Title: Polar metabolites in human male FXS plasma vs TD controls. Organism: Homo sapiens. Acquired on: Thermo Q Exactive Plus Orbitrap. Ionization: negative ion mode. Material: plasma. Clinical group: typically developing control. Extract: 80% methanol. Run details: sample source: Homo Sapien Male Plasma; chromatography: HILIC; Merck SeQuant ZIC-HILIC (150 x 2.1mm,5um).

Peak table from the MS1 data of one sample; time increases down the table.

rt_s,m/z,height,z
8,79.029,9.3e4,-
8,180.077,8.8e4,-
8,141.030,7.2e4,-
9,131.035,7.3e5,-
9,84.044,6.9e4,-
14,155.036,1.5e5,-
14,132.039,8.9e4,-
14,215.093,8.4e4,-
14,137.054,7.3e4,-
15,112.984,7.6e5,-
19,104.024,1.1e5,-
19,123.901,6.9e4,-
21,80.964,7.9e5,-
21,131.034,7.7e5,-
21,115.014,1.4e5,-
21,93.045,8.5e4,-
21,218.104,7.4e4,-
27,179.034,7.8e4,-
27,235.953,7.2e4,-
30,80.964,7.5e5,-
31,131.035,8.5e5,-
31,98.035,1.5e5,-
31,115.014,7.5e4,-
31,197.083,7.4e4,-
32,201.089,8.4e4,-
32,84.019,8.3e4,-
32,157.086,7.4e4,-
32,103.002,7.2e4,-
32,93.045,7.0e4,-
35,116.958,7.7e4,-
35,150.041,7.1e4,-
37,131.035,7.9e5,-
37,107.037,1.3e5,-
38,118.926,8.9e4,-
40,80.964,7.7e5,-
43,131.035,6.5e5,-
43,155.035,1.3e5,-
43,152.038,7.9e4,-
44,95.060,8.1e4,-
45,147.055,1.1e5,-
45,218.068,1.0e5,-
45,172.051,1.0e5,-
45,212.057,9.3e4,-
45,178.073,8.7e4,-
45,132.038,8.3e4,-
45,122.054,8.0e4,-
45,215.093,7.9e4,-
45,218.104,7.8e4,-
45,114.935,7.8e4,-
45,131.060,7.5e4,-
45,106.043,7.3e4,-
45,158.054,7.1e4,-
45,164.065,7.1e4,-
48,94.982,1.8e5,-
48,94.040,9.9e4,-
48,157.086,7.3e4,-
50,115.029,9.3e4,-
50,100.998,7.5e4,-
51,94.976,7.0e4,-
54,131.034,8.9e5,-
54,94.003,2.2e5,-
54,104.024,1.4e5,-
54,137.046,1.1e5,-
56,129.031,1.5e5,-
56,154.050,7.0e4,-
61,80.964,8.0e5,-
64,149.994,7.3e4,-
66,165.041,8.0e4,-
66,218.068,6.9e4,-
67,201.089,7.8e4,-
67,156.066,7.2e4,-
69,212.057,7.5e4,-
70,112.984,7.4e5,-
70,131.035,5.8e5,-
70,155.035,1.3e5,-
70,127.039,7.2e4,-
74,94.976,8.0e4,-
76,131.035,7.5e5,-
76,133.013,5.8e5,-
76,205.073,9.5e4,-
76,149.071,7.6e4,-
83,79.956,1.5e5,-
86,171.077,6.9e4,-
86,179.034,6.9e4,-
87,131.035,7.0e5,-
87,140.046,9.9e4,-
87,144.066,8.5e4,-
87,84.019,8.5e4,-
87,136.014,8.2e4,-
87,170.046,6.8e4,-
89,80.964,7.7e5,-
92,112.984,7.0e5,-
92,131.035,6.5e5,-
92,164.034,7.3e4,-
93,165.041,7.4e4,-
96,201.089,9.0e4,-
96,115.029,7.8e4,-
96,172.051,7.5e4,-
96,117.045,6.9e4,-
97,123.901,8.6e4,-
97,149.054,6.9e4,-
99,131.035,7.3e5,1
99,108.019,4.1e5,-
99,94.003,2.4e5,-
99,76.003,1.9e5,-
99,115.014,1.3e5,-
99,100.998,1.0e5,-
99,100.003,9.9e4,-
99,137.071,9.6e4,-
99,137.046,9.3e4,-
99,123.030,7.9e4,-
99,141.029,7.8e4,-
99,126.030,7.3e4,-
99,109.028,7.1e4,-
99,121.059,7.0e4,-
100,99.044,7.6e4,-
100,103.002,7.1e4,-
105,509.331,1.5e5,-
106,280.242,2.6e5,-
106,332.174,2.1e5,2
107,160.051,4.5e5,-
107,183.067,3.2e5,-
107,228.089,2.3e5,-
107,489.278,1.8e5,-
107,229.084,1.7e5,-
107,224.094,1.6e5,-
107,243.100,1.6e5,-
107,226.073,1.6e5,-
107,280.743,1.6e5,-
107,232.084,1.5e5,-
107,230.104,1.5e5,-
107,257.116,1.4e5,-
107,310.178,1.1e5,-
107,246.100,1.0e5,-
107,267.100,9.3e4,-
108,353.201,3.8e5,-
108,534.303,3.7e5,1
108,584.300,3.1e5,1
108,417.211,2.2e5,-
108,661.440,1.3e5,-
108,498.931,1.2e5,-
108,367.231,1.2e5,-
108,553.429,1.1e5,-
108,462.964,7.6e4,-
108,381.247,7.0e4,-
109,885.552,8.6e5,1
109,555.443,7.4e5,1
109,279.735,6.8e5,-
109,436.352,4.4e5,-
109,277.719,4.3e5,-
109,857.519,3.5e5,1
109,321.211,3.4e5,1
109,421.227,2.6e5,-
109,266.225,2.2e5,2
109,365.343,2.2e5,-
109,833.520,2.1e5,-
109,252.210,2.1e5,-
109,337.206,2.0e5,-
109,381.374,2.0e5,-
109,397.226,1.8e5,-
109,433.369,1.7e5,-
109,395.390,1.5e5,-
109,754.297,1.4e5,-
109,307.195,1.2e5,-
109,309.174,6.9e5,-
109,355.286,5.6e5,1
109,579.501,5.3e5,1
109,289.247,5.2e5,-
109,531.443,4.4e5,1
109,353.343,3.2e5,-
109,238.194,2.5e5,-
109,484.306,2.4e5,-
109,279.164,2.3e5,-
109,433.215,2.1e5,-
109,276.210,1.8e5,-
109,605.406,1.6e5,-
109,381.232,1.5e5,-
109,391.358,1.5e5,-
109,533.459,1.5e5,-
109,591.391,1.4e5,-
109,290.254,1.0e5,-
109,527.411,1.0e5,-
109,457.250,9.9e4,-
109,433.140,9.6e4,-
109,379.358,7.6e4,-
110,294.220,6.1e5,2
110,561.490,4.2e5,-
110,275.231,3.6e5,-
110,367.358,3.1e5,1
110,548.441,2.7e5,-
110,321.174,2.6e5,-
110,275.169,2.3e5,-
110,270.216,1.9e5,-
110,263.202,1.8e5,-
110,257.202,1.4e5,-
111,437.364,7.7e5,1
111,475.380,7.4e5,-
111,273.215,6.8e5,2
111,247.199,6.6e5,-
111,285.215,5.2e5,-
111,304.234,4.9e5,-
111,289.748,3.8e5,-
111,395.190,3.4e5,-
111,546.425,3.1e5,-
111,257.183,2.5e5,-
111,421.369,2.1e5,-
111,409.369,2.1e5,-
111,327.254,1.9e5,-
111,605.443,1.8e5,-
111,284.236,1.6e5,-
111,393.374,1.2e5,-
111,479.284,1.1e5,-
111,276.238,1.1e5,-
111,323.169,1.0e5,-
112,246.905,8.5e5,-
112,272.207,6.5e5,2
112,237.186,6.3e5,2
112,439.380,4.4e5,1
112,329.249,3.8e5,1
112,551.469,3.4e5,-
112,451.380,3.3e5,-
112,411.385,2.9e5,-
112,275.733,2.2e5,-
112,505.427,1.8e5,-
112,310.251,1.6e5,-
112,353.216,1.6e5,-
112,303.727,1.4e5,-
112,407.353,9.7e4,-
112,503.412,8.0e5,1
112,309.280,7.1e5,1
112,282.220,6.5e5,2
112,298.247,5.9e5,-
112,571.437,5.7e5,1
112,313.239,5.6e5,-
112,433.333,5.3e5,-
112,266.189,4.1e5,2
112,307.264,4.0e5,-
112,566.451,3.3e5,-
112,471.348,3.2e5,1
112,293.212,2.9e5,-
112,331.264,2.7e5,-
112,337.311,2.5e5,-
112,477.396,2.3e5,-
112,242.189,1.9e5,-
112,305.179,1.8e5,-
112,562.493,1.7e5,-
112,621.510,1.6e5,-
112,397.369,1.4e5,-
112,515.411,1.3e5,-
112,255.698,1.3e5,-
112,256.230,1.1e5,-
113,547.438,8.8e5,-
113,244.908,7.9e5,-
113,846.588,7.7e5,-
113,258.693,6.3e5,-
113,589.448,6.2e5,1
113,609.474,4.8e5,-
113,249.186,4.3e5,2
113,212.178,4.3e5,-
113,171.102,3.3e5,-
113,261.215,3.0e5,2
113,216.162,3.0e5,-
113,248.902,3.0e5,-
113,235.170,2.9e5,-
113,304.735,2.3e5,-
113,305.241,2.0e5,-
113,243.168,1.3e5,-
113,567.464,7.3e5,1
113,271.228,7.1e5,-
113,305.249,5.3e5,-
113,269.131,4.4e5,-
113,523.438,4.0e5,1
113,315.254,4.0e5,-
113,563.432,3.5e5,1
113,301.218,3.4e5,-
113,457.354,3.2e5,-
113,611.490,3.0e5,-
113,254.691,2.7e5,-
113,487.343,2.7e5,-
113,247.701,2.5e5,-
113,441.395,2.0e5,-
113,469.354,1.9e5,-
113,552.472,1.9e5,-
113,587.432,1.9e5,-
113,479.411,1.6e5,-
113,423.385,1.6e5,-
113,696.470,1.6e5,-
113,327.290,1.5e5,-
113,397.332,1.4e5,-
113,608.462,1.3e5,-
113,407.317,1.3e5,-
113,459.348,1.2e5,-
113,543.406,1.1e5,-
113,497.385,1.1e5,-
113,455.374,1.0e5,-
115,511.401,7.3e5,1
115,425.364,7.1e5,1
115,533.386,5.2e5,-
115,840.541,4.7e5,1
115,210.162,4.5e5,-
115,438.331,4.0e5,-
115,485.386,4.0e5,-
115,211.170,3.3e5,-
115,279.614,2.9e5,-
115,220.941,1.4e5,-
115,423.312,1.4e5,-
115,427.216,1.3e5,-
115,274.187,1.2e5,-
115,565.448,8.5e5,-
115,421.333,8.1e5,1
115,267.233,8.0e5,-
115,419.317,8.0e5,-
115,545.422,7.6e5,-
115,522.425,5.7e5,-
115,443.317,5.3e5,1
115,423.349,5.1e5,1
115,451.343,4.8e5,1
115,229.054,4.7e5,-
115,499.380,4.3e5,1
115,299.259,3.9e5,1
115,244.677,3.8e5,-
115,447.135,2.9e5,-
115,476.383,2.6e5,-
115,553.411,2.4e5,1
115,303.225,2.2e5,-
115,459.312,2.2e5,-
115,569.479,1.7e5,-
115,583.257,1.7e5,-
115,527.411,1.6e5,-
115,452.383,1.6e5,-
115,411.348,1.6e5,-
115,429.374,1.5e5,-
115,409.333,1.4e5,-
115,417.338,1.3e5,-
115,513.416,1.3e5,-
115,399.327,1.3e5,-
116,218.160,8.1e5,2
116,225.186,7.9e5,-
116,866.557,7.2e5,1
116,131.035,7.0e5,-
116,435.312,7.0e5,-
116,254.189,6.6e5,-
116,868.571,5.5e5,1
116,278.220,5.1e5,-
116,239.201,5.0e5,-
116,870.588,4.8e5,1
116,515.375,4.5e5,1
116,209.154,4.5e5,-
116,450.368,4.4e5,-
116,697.482,4.2e5,1
116,431.317,4.0e5,-
116,230.160,3.7e5,2
116,695.467,3.4e5,-
116,119.024,3.2e5,-
116,417.301,3.2e5,-
116,217.170,3.0e5,-
116,255.088,2.5e5,-
116,225.168,2.5e5,-
116,183.067,2.3e5,-
116,208.146,2.2e5,-
116,216.089,2.2e5,-
116,150.030,2.2e5,-
116,185.082,2.1e5,-
116,276.202,1.9e5,-
116,816.541,1.9e5,-
116,223.165,1.8e5,-
116,226.175,1.7e5,-
116,265.181,1.6e5,-
116,295.264,1.5e5,-
116,90.952,1.4e5,-
116,238.157,1.2e5,-
116,439.343,8.6e5,1
116,291.125,8.3e5,2
116,241.181,6.7e5,2
116,492.378,6.0e5,-
116,237.149,2.7e5,-
116,455.339,2.4e5,-
116,610.477,2.3e5,-
116,411.312,2.2e5,-
116,405.301,2.1e5,-
116,534.389,2.0e5,-
116,425.328,1.9e5,-
116,497.168,1.7e5,-
116,525.380,1.6e5,-
116,434.336,1.5e5,-
116,224.160,1.5e5,-
116,228.173,1.5e5,-
116,527.395,1.4e5,-
116,486.388,1.3e5,-
117,240.173,5.8e5,-
117,213.186,4.8e5,-
117,219.168,4.6e5,-
117,847.592,3.7e5,-
117,217.152,3.6e5,-
117,249.078,3.5e5,-
117,449.328,3.1e5,-
117,792.541,2.6e5,-
117,196.146,2.1e5,-
117,275.194,2.1e5,-
117,252.173,1.9e5,-
